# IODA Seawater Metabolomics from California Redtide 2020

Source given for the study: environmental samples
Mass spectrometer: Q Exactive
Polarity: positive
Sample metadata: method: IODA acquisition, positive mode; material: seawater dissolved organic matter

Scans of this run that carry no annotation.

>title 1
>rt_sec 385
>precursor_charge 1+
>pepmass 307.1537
mass/charge   Abundance
-----------------------
    81.0705          19
    91.0548          15
    93.0704          19
   105.0703          17
   107.0859          19
   109.0652          20
   119.0857          18
   123.0806          15
   131.0857          16
   133.1013          15
   145.1012          17
   149.0961          15
   201.1274          16
   243.1378          16
   271.1691          17
   289.1436          22
   289.1798          25
   307.1521         100

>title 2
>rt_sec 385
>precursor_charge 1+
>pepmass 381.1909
mass/charge   Abundance
-----------------------
    81.0705          53
    93.0704          49
    95.0496          53
   105.0702          41
   107.0859          41
   109.0651          49
   119.0858          46
   131.0704          45
   145.1011          45
   181.1221          49
   259.1337          43
   285.1487          44
   287.1277          92
   303.1594          45
   327.1591          44
   345.1701          99
   363.1811          51
   381.1888         100

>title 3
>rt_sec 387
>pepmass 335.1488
mass/charge   Abundance
-----------------------
    81.0705          25
    91.0547          20
    93.0704          25
    95.0496          24
    95.0860          21
   105.0703          27
   107.0859          26
   109.0652          25
   119.0857          23
   123.0807          23
   133.1013          24
   145.1013          24
   173.0959          21
   275.1280          22
   299.1641          21
   317.1384          30
   317.1750          39
   335.1470         100

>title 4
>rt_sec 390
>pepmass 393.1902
mass/charge   Abundance
-----------------------
    81.0705          34
    86.0971          23
    91.0547          26
    93.0704          31
    95.0496          29
    95.0861          24
   105.0702          35
   107.0859          26
   109.0651          36
   119.0858          28
   121.0650          23
   131.0858          29
   133.1013          23
   137.0599          26
   145.1013          27
   147.0805          25
   375.1804          28
   393.1903         100

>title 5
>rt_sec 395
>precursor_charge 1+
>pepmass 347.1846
mass/charge   Abundance
-----------------------
    81.0705          25
    93.0704          19
    95.0860          20
    97.0652          20
   105.0703          19
   107.0858          21
   119.0857          25
   121.0649          19
   133.1012          21
   145.1012          21
   157.1011          38
   173.1325          18
   203.1063          23
   269.1540          20
   283.1694          31
   311.1646          31
   329.1752          48
   347.1849         100

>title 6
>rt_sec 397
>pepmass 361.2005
mass/charge   Abundance
-----------------------
    81.0705          48
    93.0704          44
    95.0496          44
    95.0860          39
   105.0701          42
   107.0859          39
   109.0651          43
   119.0857          41
   121.0650          37
   133.1011          37
   145.1013          39
   157.1011          47
   269.1536          54
   287.1646          41
   311.1633          39
   329.1754          89
   343.1543          56
   361.2021         100

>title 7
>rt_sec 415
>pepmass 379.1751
mass/charge   Abundance
-----------------------
    79.0549          37
    81.0705          47
    91.0548          37
    93.0704          48
    95.0496          64
   105.0703          41
   107.0859          42
   109.0651          52
   119.0857          43
   121.0649          49
   135.0805          43
   145.1011          37
   157.1010          42
   161.0961          37
   163.1116          44
   181.1222          51
   361.1640          44
   379.1721         100

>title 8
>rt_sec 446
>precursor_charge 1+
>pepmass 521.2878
mass/charge   Abundance
-----------------------
    81.0705          64
    93.0704          58
    95.0860          76
   105.0703          55
   107.0859          58
   109.1015          71
   119.0857         100
   133.1012          68
   143.0856          61
   145.1012          58
   147.0804          70
   189.0910          82
   189.1637          67
   201.0677          97
   207.1014          64
   207.1742          64
   243.1216          56
   279.0993          59

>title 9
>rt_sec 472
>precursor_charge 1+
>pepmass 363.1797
mass/charge   Abundance
-----------------------
    79.0548          29
    81.0705          43
    91.0547          27
    93.0704          37
    95.0860          36
   105.0701          34
   107.0858          34
   109.0651          41
   119.0857          37
   121.0650          31
   131.0856          27
   145.1012          27
   161.0959          27
   285.1489          31
   303.1585          29
   327.1588          30
   345.1694          63
   363.1779         100

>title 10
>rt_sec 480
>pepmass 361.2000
mass/charge   Abundance
-----------------------
    81.0705          15
    86.0970          14
    93.0704          16
    95.0496          13
   105.0703          16
   107.0859          14
   109.0651          14
   119.0858          14
   131.0857          14
   133.1013          13
   145.1012          15
   146.1176          14
   157.1012          16
   171.1138          17
   269.1535          14
   311.1635          14
   329.1748          15
   361.1989         100

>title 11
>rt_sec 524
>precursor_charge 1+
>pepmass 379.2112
mass/charge   Abundance
-----------------------
    81.0705          63
    93.0703          58
    95.0860          60
   105.0703          53
   107.0859          54
   109.0651          52
   119.0857          61
   121.0650          54
   121.1014          50
   133.1013          54
   145.1011          51
   149.0598          80
   157.1012          54
   203.1066          50
   269.1538          55
   311.1641          61
   329.1739          56
   379.2091         100

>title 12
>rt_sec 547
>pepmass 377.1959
mass/charge   Abundance
-----------------------
    79.0549          54
    81.0705          72
    91.0547          54
    93.0703          63
    95.0495          48
    95.0860          59
   105.0703          55
   107.0858          59
   109.0651          56
   117.0702          49
   119.0857          59
   131.0855          57
   133.1013          51
   135.0804          49
   145.1012          53
   274.1930          95
   345.1693          46
   377.1922         100

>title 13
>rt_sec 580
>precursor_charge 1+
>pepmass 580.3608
mass/charge   Abundance
-----------------------
    81.0705          60
    93.0704          55
    95.0860          80
   105.0703          53
   109.1015          71
   119.0857         100
   133.1013          73
   143.0856          51
   145.1011          56
   147.0804          65
   161.0961          56
   165.0910          50
   189.0910          73
   201.0677         100
   207.1012          62
   207.1743          56
   243.1218          62
   279.0992          95

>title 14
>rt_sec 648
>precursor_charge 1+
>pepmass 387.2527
mass/charge   Abundance
-----------------------
    79.0548          39
    81.0705          61
    91.0547          44
    93.0703          65
    95.0860          55
   105.0702          53
   107.0858          48
   109.0650          45
   109.1015          37
   119.0857          48
   121.1014          42
   131.0855          37
   133.1013          53
   135.0806          33
   145.1012          39
   157.1012          30
   355.2267          31
   387.2505         100

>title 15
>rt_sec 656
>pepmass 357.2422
mass/charge   Abundance
-----------------------
    79.0549          10
    81.0705          15
    91.0546          12
    93.0704          13
    95.0860          13
   105.0702          14
   107.0860          10
   109.1014           9
   117.0700          12
   119.0857          10
   131.0856          13
   133.1012          10
   143.0856           9
   145.1012           9
   149.0960           9
   157.1011           8
   325.2161          15
   357.2405         100

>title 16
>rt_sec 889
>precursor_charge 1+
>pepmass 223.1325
mass/charge   Abundance
-----------------------
    85.0289          23
    93.0704          20
   107.0857          35
   121.1013          37
   123.0805          24
   125.0961          23
   139.0754          22
   145.1012          27
   149.0232          22
   149.0703          25
   159.1168          27
   163.0858          34
   163.1115          58
   165.0911          29
   167.0701          23
   177.1272          33
   205.1222          54
   223.1312         100

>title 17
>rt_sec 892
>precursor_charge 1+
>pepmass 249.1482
mass/charge   Abundance
-----------------------
    95.0495          16
   105.0700          16
   109.0287          21
   119.0858          23
   121.1015          17
   145.1006          15
   147.0804          15
   147.1165          14
   161.0960          15
   171.1164          14
   175.0755          16
   185.1327          15
   189.0901          14
   189.1273          23
   203.1433          16
   213.1277          29
   231.1375          53
   249.1472         100

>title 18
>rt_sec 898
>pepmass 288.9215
mass/charge   Abundance
-----------------------
    81.0705           3
    84.9602           3
    90.9771         100
    95.0857           2
    97.0656           2
   109.0650           4
   109.1015           3
   119.0858           3
   121.1012           3
   151.0751           3
   159.1167           3
   173.0966           2
   187.1122           2
   220.9344          43
   237.9084           7
   242.9064           3
   265.9033           2
   271.1688           3
